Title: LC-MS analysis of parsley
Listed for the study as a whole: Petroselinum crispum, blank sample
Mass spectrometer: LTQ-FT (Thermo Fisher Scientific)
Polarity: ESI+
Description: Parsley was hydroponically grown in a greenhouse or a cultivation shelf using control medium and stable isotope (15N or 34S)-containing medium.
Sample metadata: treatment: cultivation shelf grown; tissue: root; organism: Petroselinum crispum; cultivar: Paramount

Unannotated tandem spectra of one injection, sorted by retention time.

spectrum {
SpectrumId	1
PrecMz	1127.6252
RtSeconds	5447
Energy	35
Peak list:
[561.795,68]; [684.549,28]; [701.723,26]; [801.057,24]; [822.706,30]; [861.516,20]; [940.342,31]; [958.180,36]; [979.362,21]; [996.251,100];
[997.646,28]; [1005.785,61]; [1051.569,35]; [1064.972,24]; [1095.694,24]; [1098.643,40]; [1109.001,81]; [1110.154,82]
}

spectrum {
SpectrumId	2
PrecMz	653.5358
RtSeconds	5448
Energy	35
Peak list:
[271.072,3]; [273.094,5]; [323.393,4]; [373.246,3]; [403.321,4]; [406.294,3]; [407.282,3]; [439.305,3]; [443.271,3]; [521.126,11];
[527.299,3]; [567.144,3]; [579.652,3]; [593.523,4]; [599.573,3]; [621.401,7]; [634.793,14]; [635.616,100]
}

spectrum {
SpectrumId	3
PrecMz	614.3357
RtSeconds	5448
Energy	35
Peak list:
[269.199,16]; [424.859,18]; [438.271,19]; [467.440,23]; [525.364,29]; [549.620,16]; [551.767,16]; [553.629,44]; [565.391,19]; [567.883,64];
[569.149,30]; [570.459,29]; [578.664,23]; [584.434,15]; [585.510,19]; [595.478,73]; [596.487,100]; [597.609,32]
}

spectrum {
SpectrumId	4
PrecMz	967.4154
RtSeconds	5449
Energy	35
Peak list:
[343.185,34]; [461.871,52]; [511.131,34]; [518.587,37]; [563.618,38]; [643.244,70]; [676.831,41]; [689.282,39]; [698.727,40]; [703.773,36];
[725.329,100]; [758.004,38]; [777.868,34]; [891.057,49]; [893.045,39]; [948.247,44]; [948.849,48]; [949.860,64]
}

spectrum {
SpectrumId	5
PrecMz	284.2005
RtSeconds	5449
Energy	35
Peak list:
[130.011,19]; [155.982,31]; [157.056,100]; [158.103,8]; [168.066,6]; [170.088,6]; [172.031,6]; [184.052,5]; [186.107,13]; [199.116,9];
[200.156,11]; [242.214,7]; [248.222,15]; [249.264,4]; [254.196,9]; [256.201,54]; [266.207,28]; [267.230,12]
}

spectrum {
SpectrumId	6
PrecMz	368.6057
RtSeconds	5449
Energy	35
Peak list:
[199.240,8]; [260.104,8]; [280.938,15]; [292.147,20]; [293.243,9]; [308.141,11]; [309.179,13]; [310.321,16]; [311.169,29]; [321.127,30];
[324.225,11]; [327.098,36]; [332.375,7]; [333.246,8]; [339.316,13]; [341.065,10]; [350.298,100]; [351.324,66]
}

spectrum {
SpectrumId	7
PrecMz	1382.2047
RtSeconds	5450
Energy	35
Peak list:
[485.462,28]; [501.515,53]; [522.307,34]; [786.023,100]; [808.960,74]; [817.442,89]; [959.807,75]; [1126.935,43]; [1252.593,64]; [1255.983,32]
}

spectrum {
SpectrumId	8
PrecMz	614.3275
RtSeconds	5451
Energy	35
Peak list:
[257.272,13]; [343.285,13]; [433.491,12]; [511.461,15]; [513.021,15]; [514.470,13]; [520.856,12]; [523.739,12]; [541.096,12]; [553.502,28];
[565.466,17]; [567.624,31]; [578.606,12]; [581.450,14]; [586.357,13]; [595.376,37]; [596.522,100]; [597.531,12]
}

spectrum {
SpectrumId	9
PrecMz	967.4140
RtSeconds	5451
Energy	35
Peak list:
[295.341,48]; [399.247,28]; [483.312,30]; [493.524,27]; [528.533,28]; [532.025,44]; [642.670,23]; [660.423,35]; [836.564,24]; [849.280,24];
[885.071,25]; [907.903,48]; [908.779,31]; [909.751,33]; [921.832,32]; [934.450,38]; [948.555,97]; [949.422,100]
}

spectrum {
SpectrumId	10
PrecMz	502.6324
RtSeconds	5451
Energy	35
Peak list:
[227.080,23]; [277.329,10]; [294.356,11]; [314.271,16]; [319.067,12]; [334.070,14]; [359.207,29]; [374.669,13]; [390.475,9]; [444.229,11];
[445.669,11]; [453.087,10]; [457.320,14]; [459.349,11]; [466.252,19]; [470.962,36]; [484.443,100]; [485.444,15]
}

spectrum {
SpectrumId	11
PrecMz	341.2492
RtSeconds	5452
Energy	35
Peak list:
[105.024,2]; [109.123,2]; [121.051,3]; [133.078,1]; [135.075,3]; [143.082,3]; [149.163,3]; [169.092,2]; [173.093,4]; [183.118,2];
[187.053,3]; [223.214,1]; [245.249,2]; [282.229,2]; [295.201,2]; [305.329,6]; [313.391,2]; [323.251,100]
}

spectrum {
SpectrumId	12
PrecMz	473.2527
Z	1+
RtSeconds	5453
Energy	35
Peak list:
[163.119,4]; [193.167,11]; [227.034,4]; [283.299,7]; [301.258,7]; [311.271,13]; [329.233,55]; [391.410,12]; [393.404,10]; [401.261,6];
[403.286,100]; [409.270,5]; [419.252,19]; [421.247,44]; [427.384,4]; [437.267,56]; [454.482,11]; [455.217,30]
}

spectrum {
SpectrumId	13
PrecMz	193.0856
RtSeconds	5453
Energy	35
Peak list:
[105.089,1]; [107.029,6]; [133.031,2]; [135.006,27]; [137.076,1]; [148.052,2]; [163.034,56]; [165.022,100]; [175.096,1]
}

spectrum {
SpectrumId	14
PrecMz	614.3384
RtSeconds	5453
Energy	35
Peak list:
[291.341,17]; [325.285,35]; [353.221,17]; [387.324,19]; [425.046,18]; [441.403,19]; [453.376,22]; [484.543,20]; [553.280,26]; [554.294,19];
[555.581,19]; [564.304,22]; [568.183,35]; [573.234,18]; [581.646,18]; [595.421,78]; [596.570,100]; [597.441,56]
}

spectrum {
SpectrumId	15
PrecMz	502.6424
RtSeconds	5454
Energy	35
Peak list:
[236.970,15]; [241.195,15]; [301.333,11]; [314.278,11]; [321.148,20]; [334.355,25]; [359.345,22]; [367.053,12]; [420.080,12]; [445.023,20];
[456.274,18]; [458.903,20]; [461.032,16]; [466.198,18]; [467.235,21]; [471.043,32]; [484.301,100]; [485.255,64]
}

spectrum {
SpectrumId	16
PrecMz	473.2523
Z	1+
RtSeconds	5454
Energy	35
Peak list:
[162.924,4]; [193.195,8]; [283.290,4]; [301.201,8]; [311.185,11]; [329.207,55]; [373.278,5]; [391.317,12]; [393.380,10]; [401.357,5];
[403.307,100]; [407.330,3]; [409.290,3]; [419.236,17]; [421.250,50]; [427.317,4]; [437.297,60]; [455.297,33]
}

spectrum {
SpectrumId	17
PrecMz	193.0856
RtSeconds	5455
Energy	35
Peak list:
[105.029,1]; [107.028,6]; [133.106,1]; [135.010,27]; [137.065,1]; [148.047,2]; [151.011,1]; [152.041,1]; [163.040,57]; [164.974,100];
[175.017,1]
}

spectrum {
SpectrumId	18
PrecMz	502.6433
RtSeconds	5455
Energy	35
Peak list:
[227.181,23]; [314.184,10]; [359.282,10]; [414.322,10]; [415.252,9]; [421.227,9]; [440.258,8]; [442.372,14]; [445.476,13]; [453.239,15];
[456.443,14]; [457.307,10]; [459.394,13]; [470.389,14]; [471.260,17]; [473.014,12]; [484.377,100]; [485.382,59]
}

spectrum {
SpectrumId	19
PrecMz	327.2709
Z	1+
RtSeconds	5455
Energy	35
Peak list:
[94.926,4]; [129.050,8]; [143.169,5]; [154.968,5]; [186.099,3]; [199.080,4]; [213.137,7]; [214.200,7]; [227.217,6]; [228.212,4];
[249.095,7]; [250.268,5]; [281.323,5]; [292.251,7]; [299.333,4]; [300.291,4]; [309.272,83]; [310.286,100]
}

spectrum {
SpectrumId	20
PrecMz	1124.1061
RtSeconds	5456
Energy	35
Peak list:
[363.358,41]; [464.275,30]; [492.303,34]; [727.449,64]; [771.257,36]; [779.200,47]; [787.604,30]; [805.408,52]; [831.757,51]; [859.216,63];
[990.265,32]; [992.207,34]; [1019.663,40]; [1023.573,75]; [1037.948,100]; [1049.702,46]; [1065.655,33]; [1091.830,36]
}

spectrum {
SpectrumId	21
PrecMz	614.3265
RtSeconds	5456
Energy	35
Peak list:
[283.355,18]; [353.350,17]; [479.484,23]; [481.706,16]; [483.450,16]; [521.936,16]; [525.482,19]; [537.453,18]; [553.575,29]; [567.623,19];
[568.454,25]; [569.456,32]; [577.434,33]; [579.487,32]; [586.659,53]; [595.408,100]; [596.415,96]; [597.309,17]
}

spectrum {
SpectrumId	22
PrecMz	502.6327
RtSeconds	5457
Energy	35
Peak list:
[209.050,14]; [226.997,55]; [314.215,22]; [373.929,17]; [377.371,16]; [418.476,17]; [428.699,20]; [442.382,20]; [445.504,26]; [446.395,26];
[453.332,17]; [456.291,30]; [457.321,18]; [470.326,28]; [471.342,62]; [475.507,14]; [484.354,89]; [485.375,100]
}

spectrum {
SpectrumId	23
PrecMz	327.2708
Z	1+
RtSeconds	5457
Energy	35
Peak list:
[94.932,4]; [96.893,4]; [111.054,6]; [128.981,7]; [143.032,7]; [154.996,6]; [185.230,5]; [199.178,4]; [213.092,8]; [214.159,6];
[227.245,5]; [249.114,9]; [250.258,7]; [281.257,5]; [282.307,5]; [292.263,6]; [309.244,90]; [310.283,100]
}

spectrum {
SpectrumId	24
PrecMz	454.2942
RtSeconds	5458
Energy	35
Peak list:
[296.161,14]; [297.126,2]; [298.200,3]; [328.243,9]; [356.351,5]; [367.396,8]; [368.367,2]; [380.304,5]; [394.400,3]; [404.338,4];
[405.433,3]; [408.116,2]; [422.370,100]; [423.331,33]; [426.447,2]; [435.316,4]; [436.370,16]; [437.365,3]
}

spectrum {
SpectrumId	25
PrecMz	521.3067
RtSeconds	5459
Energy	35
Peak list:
[184.174,24]; [293.102,10]; [337.367,8]; [349.290,8]; [361.896,10]; [363.386,8]; [391.446,20]; [433.205,15]; [435.250,9]; [447.342,7];
[461.056,17]; [461.676,14]; [463.356,18]; [475.341,20]; [485.304,13]; [489.292,14]; [502.357,38]; [503.386,100]
}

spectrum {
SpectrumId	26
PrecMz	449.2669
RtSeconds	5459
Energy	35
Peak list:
[199.046,5]; [279.255,4]; [291.197,6]; [320.897,7]; [337.303,55]; [348.406,5]; [361.330,10]; [378.204,5]; [389.328,12]; [391.304,26];
[405.499,5]; [407.756,5]; [413.483,6]; [421.334,5]; [431.317,100]; [432.304,10]; [434.097,4]; [439.732,7]
}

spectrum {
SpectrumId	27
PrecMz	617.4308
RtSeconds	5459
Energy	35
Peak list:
[281.150,8]; [288.352,100]; [375.452,9]; [395.460,8]; [409.327,98]; [421.473,7]; [423.445,78]; [449.515,9]; [461.421,15]; [544.430,9];
[571.287,19]; [573.672,15]; [575.668,11]; [582.755,11]; [585.336,19]; [598.919,22]; [599.587,37]; [600.562,15]
}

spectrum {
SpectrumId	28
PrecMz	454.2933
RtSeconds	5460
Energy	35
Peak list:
[296.184,14]; [298.206,3]; [328.185,6]; [356.309,2]; [366.309,2]; [367.417,6]; [368.431,2]; [380.326,5]; [382.404,2]; [394.354,3];
[404.281,2]; [412.358,3]; [422.360,100]; [423.407,24]; [426.497,2]; [435.434,5]; [436.372,15]; [437.343,3]
}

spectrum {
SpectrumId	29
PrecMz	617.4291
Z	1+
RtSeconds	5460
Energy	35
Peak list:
[187.166,9]; [288.245,96]; [311.343,11]; [325.385,9]; [388.363,13]; [395.337,10]; [409.289,76]; [423.402,100]; [461.028,18]; [461.706,8];
[572.432,9]; [573.574,12]; [581.493,9]; [582.671,10]; [585.376,15]; [598.603,21]; [599.573,63]; [600.495,19]
}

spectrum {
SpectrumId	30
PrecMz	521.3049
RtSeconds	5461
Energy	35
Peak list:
[184.026,21]; [237.056,10]; [291.296,11]; [349.292,12]; [355.261,17]; [361.232,12]; [391.327,49]; [419.429,12]; [433.424,16]; [447.449,16];
[459.418,14]; [461.190,24]; [463.273,37]; [475.301,12]; [477.550,13]; [493.429,10]; [502.493,76]; [503.469,100]
}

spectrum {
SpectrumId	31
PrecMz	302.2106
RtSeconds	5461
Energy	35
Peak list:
[129.108,4]; [141.052,7]; [144.168,4]; [155.027,12]; [169.060,5]; [182.208,4]; [186.029,7]; [202.190,5]; [204.125,7]; [234.167,7];
[242.232,13]; [256.192,5]; [258.320,6]; [259.233,7]; [260.273,10]; [267.217,4]; [284.163,100]; [285.297,4]
}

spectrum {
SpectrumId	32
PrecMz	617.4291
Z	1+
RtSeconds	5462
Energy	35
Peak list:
[288.199,100]; [289.231,20]; [388.394,8]; [409.326,33]; [410.306,7]; [421.388,18]; [423.347,90]; [424.405,25]; [460.661,7]; [461.374,15];
[477.488,15]; [572.575,9]; [573.523,12]; [575.617,15]; [585.482,9]; [586.538,8]; [599.585,52]; [600.508,53]
}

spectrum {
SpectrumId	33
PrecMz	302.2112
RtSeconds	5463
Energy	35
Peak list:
[117.033,6]; [140.951,9]; [145.003,4]; [155.122,10]; [169.212,5]; [171.098,3]; [182.101,5]; [186.057,9]; [201.900,4]; [204.071,10];
[234.187,4]; [242.144,10]; [256.201,6]; [258.206,5]; [259.255,8]; [260.172,9]; [284.231,100]; [285.245,5]
}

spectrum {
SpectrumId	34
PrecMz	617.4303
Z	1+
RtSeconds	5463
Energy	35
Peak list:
[288.252,100]; [289.222,15]; [388.280,12]; [395.422,8]; [409.375,17]; [421.487,14]; [423.391,85]; [424.486,20]; [461.505,22]; [462.529,7];
[465.536,9]; [477.293,11]; [573.663,10]; [575.608,9]; [582.529,7]; [585.437,9]; [599.593,43]; [600.489,38]
}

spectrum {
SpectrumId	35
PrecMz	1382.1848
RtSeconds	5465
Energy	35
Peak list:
[507.432,44]; [948.423,90]; [980.760,81]; [1087.231,91]; [1125.710,78]; [1127.399,57]; [1154.153,59]; [1161.019,30]; [1234.708,74]; [1277.734,89];
[1284.092,100]
}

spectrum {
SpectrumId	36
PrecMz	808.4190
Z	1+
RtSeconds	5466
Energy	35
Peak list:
[275.122,14]; [286.259,12]; [401.369,9]; [419.241,20]; [496.423,89]; [497.459,24]; [516.132,11]; [558.480,16]; [560.143,24]; [577.988,15];
[612.473,8]; [613.391,8]; [630.521,13]; [715.506,9]; [733.314,12]; [734.347,8]; [790.454,100]; [791.496,58]
}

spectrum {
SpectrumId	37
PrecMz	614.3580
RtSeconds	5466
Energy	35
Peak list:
[284.263,17]; [337.257,19]; [355.386,15]; [423.375,17]; [441.460,21]; [483.426,21]; [549.692,18]; [550.854,16]; [553.301,24]; [568.408,28];
[569.497,19]; [572.603,28]; [573.338,18]; [586.633,100]; [595.487,80]; [596.426,71]; [597.368,25]; [598.858,20]
}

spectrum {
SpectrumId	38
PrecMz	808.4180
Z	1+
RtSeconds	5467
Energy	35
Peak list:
[275.226,14]; [286.124,10]; [372.312,9]; [401.380,13]; [419.345,20]; [420.174,9]; [496.405,71]; [497.007,8]; [516.366,13]; [517.461,9];
[560.235,22]; [612.470,12]; [733.273,9]; [746.604,9]; [749.549,8]; [772.767,11]; [790.523,100]; [791.620,68]
}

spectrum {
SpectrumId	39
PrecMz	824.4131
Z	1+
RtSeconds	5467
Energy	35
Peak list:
[445.461,37]; [517.482,28]; [556.456,29]; [574.566,50]; [592.490,37]; [628.505,23]; [646.406,100]; [672.538,34]; [678.476,22]; [703.504,33];
[721.193,22]; [731.549,40]; [749.634,52]; [778.396,23]; [780.697,23]; [796.529,35]; [805.522,26]; [806.568,91]
}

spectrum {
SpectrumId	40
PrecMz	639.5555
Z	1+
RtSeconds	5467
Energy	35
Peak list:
[369.108,7]; [371.309,26]; [387.312,10]; [389.449,44]; [404.673,11]; [406.500,10]; [407.124,26]; [410.242,10]; [523.089,8]; [565.331,7];
[578.237,11]; [579.461,12]; [581.372,11]; [603.627,7]; [611.296,29]; [620.761,29]; [621.462,100]; [622.678,7]
}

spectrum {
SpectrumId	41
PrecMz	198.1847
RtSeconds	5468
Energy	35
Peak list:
[69.010,48]; [72.035,18]; [78.908,27]; [81.046,43]; [83.025,100]; [86.073,23]; [93.081,36]; [94.990,43]; [96.966,90]; [100.000,30];
[107.035,45]; [111.105,32]; [114.099,29]; [121.075,56]; [125.154,21]; [163.171,27]; [180.180,38]; [181.121,28]
}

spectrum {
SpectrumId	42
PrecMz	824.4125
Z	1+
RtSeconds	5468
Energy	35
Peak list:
[445.422,16]; [463.335,21]; [517.513,20]; [546.534,14]; [556.527,14]; [574.522,33]; [592.509,21]; [610.519,16]; [646.556,84]; [677.549,17];
[678.592,15]; [685.447,14]; [703.537,32]; [731.540,16]; [749.696,54]; [796.521,19]; [805.469,23]; [806.523,100]
}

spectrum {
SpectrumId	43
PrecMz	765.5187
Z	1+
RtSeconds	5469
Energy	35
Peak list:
[316.296,1]; [318.367,1]; [467.311,1]; [507.531,6]; [550.236,1]; [591.138,1]; [645.738,1]; [663.466,2]; [676.369,1]; [705.522,4];
[715.628,2]; [716.760,3]; [721.711,1]; [729.227,1]; [733.520,100]; [747.483,14]; [748.425,1]
}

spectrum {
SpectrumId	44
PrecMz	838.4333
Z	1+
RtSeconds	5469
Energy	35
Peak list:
[489.317,5]; [513.375,3]; [516.672,4]; [531.554,38]; [533.484,4]; [591.715,4]; [605.937,4]; [677.541,82]; [690.802,4]; [691.423,35];
[709.468,100]; [763.507,44]; [777.639,7]; [794.466,5]; [806.193,5]; [807.119,4]; [819.665,14]; [820.606,19]
}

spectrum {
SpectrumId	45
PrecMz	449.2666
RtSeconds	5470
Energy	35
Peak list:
[245.195,8]; [263.318,8]; [277.157,7]; [307.189,8]; [321.385,10]; [330.994,7]; [337.338,48]; [361.369,17]; [389.290,23]; [391.409,29];
[402.298,10]; [403.416,16]; [404.876,9]; [413.375,11]; [417.110,8]; [419.471,9]; [421.409,11]; [431.379,100]
}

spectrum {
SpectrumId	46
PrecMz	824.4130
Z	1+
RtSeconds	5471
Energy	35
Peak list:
[445.416,26]; [463.391,41]; [499.521,30]; [517.389,27]; [574.565,62]; [575.574,27]; [592.377,52]; [628.444,34]; [646.461,100]; [647.482,31];
[678.480,32]; [703.406,33]; [721.594,26]; [749.497,44]; [750.345,36]; [796.516,32]; [806.516,92]; [807.573,58]
}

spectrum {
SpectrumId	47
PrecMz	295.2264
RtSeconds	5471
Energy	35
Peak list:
[109.048,1]; [148.980,1]; [170.955,1]; [195.059,2]; [207.073,2]; [235.121,1]; [237.097,9]; [249.205,3]; [267.225,2]; [277.207,100];
[278.241,1]; [280.203,1]
}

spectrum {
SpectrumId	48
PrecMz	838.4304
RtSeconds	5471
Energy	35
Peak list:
[489.440,6]; [498.772,8]; [526.377,3]; [530.768,6]; [531.515,26]; [665.653,6]; [677.468,46]; [691.459,20]; [709.394,100]; [763.537,31];
[777.001,5]; [777.778,3]; [779.010,5]; [794.510,4]; [806.434,5]; [810.665,4]; [819.618,11]; [820.588,20]
}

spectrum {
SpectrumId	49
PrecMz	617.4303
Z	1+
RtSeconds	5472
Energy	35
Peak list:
[288.203,75]; [289.248,67]; [290.288,11]; [407.401,10]; [409.372,17]; [422.372,16]; [423.476,38]; [424.446,100]; [425.428,48]; [462.474,23];
[545.523,15]; [559.534,10]; [573.323,14]; [576.696,16]; [583.677,11]; [586.516,11]; [600.545,53]; [601.581,53]
}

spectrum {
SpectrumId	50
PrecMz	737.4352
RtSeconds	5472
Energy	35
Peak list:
[369.254,7]; [391.409,7]; [392.372,15]; [417.401,6]; [419.412,8]; [491.777,6]; [572.472,17]; [590.554,8]; [597.308,9]; [657.569,8];
[673.650,8]; [677.594,7]; [684.668,7]; [691.409,10]; [701.474,100]; [718.720,14]; [719.465,88]; [720.443,6]
}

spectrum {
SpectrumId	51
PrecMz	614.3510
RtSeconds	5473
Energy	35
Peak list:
[355.320,22]; [383.995,17]; [484.818,24]; [526.403,17]; [547.337,24]; [553.297,26]; [555.732,20]; [567.561,30]; [568.652,20]; [569.915,20];
[572.643,19]; [581.760,17]; [583.501,29]; [585.683,19]; [586.679,100]; [595.396,90]; [596.466,68]; [597.400,42]
}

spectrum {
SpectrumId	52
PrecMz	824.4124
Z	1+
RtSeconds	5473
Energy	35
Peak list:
[445.478,27]; [463.527,30]; [499.608,20]; [517.409,25]; [574.588,39]; [592.556,27]; [628.525,33]; [646.459,88]; [647.570,31]; [678.497,25];
[703.503,44]; [721.593,20]; [731.517,26]; [749.578,40]; [750.579,20]; [796.552,22]; [806.474,100]; [807.529,48]
}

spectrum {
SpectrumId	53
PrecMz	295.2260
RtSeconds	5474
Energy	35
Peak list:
[195.147,1]; [207.216,1]; [235.227,1]; [237.062,6]; [249.281,1]; [253.253,2]; [263.106,1]; [267.148,2]; [277.189,100]; [278.329,2]
}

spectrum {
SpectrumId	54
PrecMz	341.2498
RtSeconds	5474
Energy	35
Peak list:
[121.025,4]; [135.090,2]; [143.087,4]; [159.077,2]; [169.079,2]; [173.164,5]; [183.094,2]; [187.117,5]; [201.220,2]; [223.141,3];
[247.250,5]; [251.295,2]; [295.265,2]; [305.067,5]; [313.216,5]; [322.063,2]; [323.235,100]; [325.056,2]
}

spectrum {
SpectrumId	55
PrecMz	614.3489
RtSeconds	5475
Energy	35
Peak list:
[195.000,17]; [353.080,17]; [365.210,14]; [397.272,17]; [411.484,23]; [425.314,16]; [521.430,16]; [533.232,20]; [545.530,15]; [553.509,20];
[554.449,15]; [564.471,13]; [567.855,13]; [572.464,17]; [586.702,91]; [595.512,63]; [596.492,100]; [597.495,23]
}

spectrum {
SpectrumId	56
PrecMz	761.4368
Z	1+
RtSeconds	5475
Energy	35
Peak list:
[266.220,1]; [335.341,1]; [364.741,2]; [391.439,4]; [409.339,100]; [518.397,2]; [563.470,1]; [569.489,1]; [571.474,2]; [589.661,1];
[673.718,2]; [687.699,1]; [701.765,1]; [715.319,2]; [717.167,2]; [725.724,1]; [743.436,15]; [744.451,4]
}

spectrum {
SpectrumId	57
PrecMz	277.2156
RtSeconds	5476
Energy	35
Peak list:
[121.071,7]; [135.114,10]; [147.098,8]; [149.020,13]; [161.167,11]; [163.014,11]; [165.055,18]; [175.214,6]; [177.102,7]; [179.099,15];
[207.173,12]; [217.111,9]; [221.196,7]; [231.174,11]; [235.180,100]; [241.171,20]; [249.257,7]; [259.173,50]
}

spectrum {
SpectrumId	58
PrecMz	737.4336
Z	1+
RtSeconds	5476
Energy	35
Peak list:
[519.416,7]; [543.645,7]; [547.433,7]; [555.467,9]; [557.678,7]; [572.074,9]; [572.716,10]; [590.446,9]; [657.627,15]; [677.587,10];
[684.427,11]; [689.871,7]; [691.516,11]; [701.568,100]; [702.633,8]; [705.392,10]; [718.437,10]; [719.542,71]
}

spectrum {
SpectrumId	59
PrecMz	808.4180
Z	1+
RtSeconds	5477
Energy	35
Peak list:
[275.225,15]; [286.212,12]; [401.420,22]; [419.069,25]; [419.686,10]; [485.286,11]; [496.527,62]; [516.406,19]; [558.585,10]; [560.314,37];
[578.066,15]; [612.613,10]; [679.280,12]; [687.365,12]; [733.530,18]; [772.634,15]; [789.871,46]; [790.522,100]
}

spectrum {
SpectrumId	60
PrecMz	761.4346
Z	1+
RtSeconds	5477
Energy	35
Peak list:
[253.224,2]; [282.115,2]; [350.339,2]; [365.430,2]; [391.399,3]; [392.373,3]; [409.315,100]; [518.412,3]; [519.607,2]; [563.666,3];
[614.444,1]; [699.029,2]; [701.163,3]; [711.962,2]; [716.684,2]; [742.668,4]; [743.473,14]; [744.548,5]
}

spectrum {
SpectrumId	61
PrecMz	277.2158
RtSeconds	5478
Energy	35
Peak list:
[95.057,6]; [109.077,6]; [135.105,9]; [147.114,6]; [149.157,12]; [161.110,12]; [163.171,9]; [165.061,18]; [175.066,8]; [179.107,17];
[193.112,6]; [207.092,12]; [217.238,7]; [221.109,10]; [231.240,9]; [235.198,100]; [241.225,19]; [259.188,49]
}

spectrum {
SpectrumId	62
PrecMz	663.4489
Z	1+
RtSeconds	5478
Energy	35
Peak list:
[495.421,6]; [497.313,2]; [531.540,3]; [535.403,3]; [545.356,3]; [550.947,16]; [551.563,48]; [565.299,2]; [575.837,3]; [589.768,4];
[601.580,5]; [603.571,6]; [607.322,100]; [626.764,4]; [631.749,5]; [635.067,3]; [644.512,7]; [645.499,23]
}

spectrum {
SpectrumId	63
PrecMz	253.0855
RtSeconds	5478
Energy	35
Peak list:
[128.887,9]; [151.090,100]; [153.036,8]; [155.036,8]; [169.038,8]; [177.077,9]; [179.070,8]; [193.097,13]; [195.156,25]; [197.116,18];
[207.177,14]; [208.822,10]; [211.120,16]; [217.177,31]; [224.093,10]; [225.189,41]; [235.270,87]; [237.936,36]
}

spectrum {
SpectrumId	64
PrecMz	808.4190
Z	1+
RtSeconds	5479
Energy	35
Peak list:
[275.191,7]; [401.441,15]; [419.467,11]; [483.336,6]; [496.508,38]; [516.387,10]; [530.452,6]; [558.387,7]; [560.401,13]; [578.240,6];
[643.523,8]; [646.420,6]; [661.461,12]; [715.527,15]; [733.510,10]; [789.299,7]; [789.914,18]; [790.525,100]
}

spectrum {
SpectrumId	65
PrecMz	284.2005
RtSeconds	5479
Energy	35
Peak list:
[129.920,20]; [156.139,24]; [157.059,70]; [158.057,8]; [168.186,4]; [170.049,6]; [172.139,6]; [184.080,11]; [185.151,7]; [186.074,13];
[199.120,8]; [200.129,13]; [242.258,8]; [248.239,17]; [254.301,5]; [256.196,100]; [266.196,25]; [267.273,8]
}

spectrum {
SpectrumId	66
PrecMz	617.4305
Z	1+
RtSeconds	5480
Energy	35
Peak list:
[288.186,74]; [289.318,70]; [396.144,13]; [409.354,24]; [422.669,21]; [423.437,46]; [425.505,57]; [429.425,13]; [462.494,23]; [488.416,12];
[559.588,12]; [573.133,12]; [576.548,12]; [583.582,24]; [586.661,14]; [587.606,19]; [600.494,81]; [601.495,100]
}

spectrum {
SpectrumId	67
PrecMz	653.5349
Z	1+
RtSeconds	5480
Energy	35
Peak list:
[271.045,10]; [272.079,3]; [401.353,3]; [403.438,2]; [407.057,3]; [443.198,3]; [465.446,4]; [521.308,5]; [577.668,3]; [593.040,4];
[593.937,4]; [595.350,2]; [619.044,3]; [620.459,19]; [621.433,10]; [622.073,2]; [634.667,7]; [635.623,100]
}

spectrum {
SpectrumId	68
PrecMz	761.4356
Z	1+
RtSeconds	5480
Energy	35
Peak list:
[261.105,1]; [308.334,2]; [351.231,1]; [364.375,1]; [366.175,1]; [391.257,5]; [392.227,5]; [409.303,100]; [410.434,36]; [549.038,2];
[632.550,1]; [633.614,2]; [702.389,2]; [703.545,2]; [715.661,2]; [726.514,2]; [743.430,7]; [744.601,10]
}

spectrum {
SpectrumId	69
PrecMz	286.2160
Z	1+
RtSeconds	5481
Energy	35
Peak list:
[106.057,8]; [107.079,8]; [129.990,39]; [131.008,12]; [131.999,16]; [142.025,10]; [144.009,13]; [157.024,15]; [158.055,17]; [172.142,11];
[184.168,8]; [186.044,9]; [202.128,13]; [230.273,21]; [257.212,15]; [258.243,19]; [268.227,100]; [269.284,16]
}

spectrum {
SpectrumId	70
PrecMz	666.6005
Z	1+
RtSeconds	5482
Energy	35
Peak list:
[348.423,8]; [423.302,9]; [470.474,8]; [508.229,8]; [546.830,9]; [578.543,9]; [579.401,13]; [595.533,8]; [606.742,16]; [608.499,8];
[609.439,9]; [628.684,13]; [630.238,11]; [631.632,10]; [634.659,16]; [648.690,100]; [649.794,34]; [651.108,17]
}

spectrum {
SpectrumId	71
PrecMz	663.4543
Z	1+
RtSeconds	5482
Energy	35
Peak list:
[349.288,3]; [413.272,3]; [473.334,4]; [495.389,15]; [521.682,4]; [528.665,3]; [533.300,4]; [534.509,6]; [536.481,3]; [551.388,62];
[563.487,3]; [575.397,4]; [589.592,4]; [603.588,9]; [607.357,100]; [618.973,4]; [620.522,4]; [645.353,31]
}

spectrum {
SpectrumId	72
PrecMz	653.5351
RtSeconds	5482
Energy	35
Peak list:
[271.007,5]; [272.011,3]; [323.378,4]; [387.206,2]; [389.402,3]; [405.275,2]; [423.425,3]; [424.413,3]; [519.374,2]; [521.059,7];
[575.566,2]; [577.550,2]; [579.066,3]; [593.383,3]; [607.490,2]; [620.431,27]; [621.504,14]; [635.500,100]
}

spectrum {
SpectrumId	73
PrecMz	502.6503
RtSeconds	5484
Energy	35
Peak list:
[221.050,10]; [275.113,27]; [304.228,10]; [331.288,14]; [360.774,15]; [439.472,17]; [442.352,8]; [443.354,10]; [445.235,17]; [453.369,11];
[456.126,14]; [457.434,22]; [466.330,19]; [467.345,15]; [471.256,15]; [484.350,100]; [485.404,38]; [493.650,10]
}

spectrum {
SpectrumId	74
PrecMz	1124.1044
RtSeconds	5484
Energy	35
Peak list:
[475.341,22]; [524.635,100]; [525.613,37]; [618.383,18]; [667.644,33]; [677.652,14]; [707.945,32]; [848.586,17]; [859.666,16]; [895.559,18];
[917.956,16]; [990.454,20]; [1013.089,16]; [1035.802,16]; [1038.006,28]; [1041.929,31]; [1087.825,16]; [1105.816,35]
}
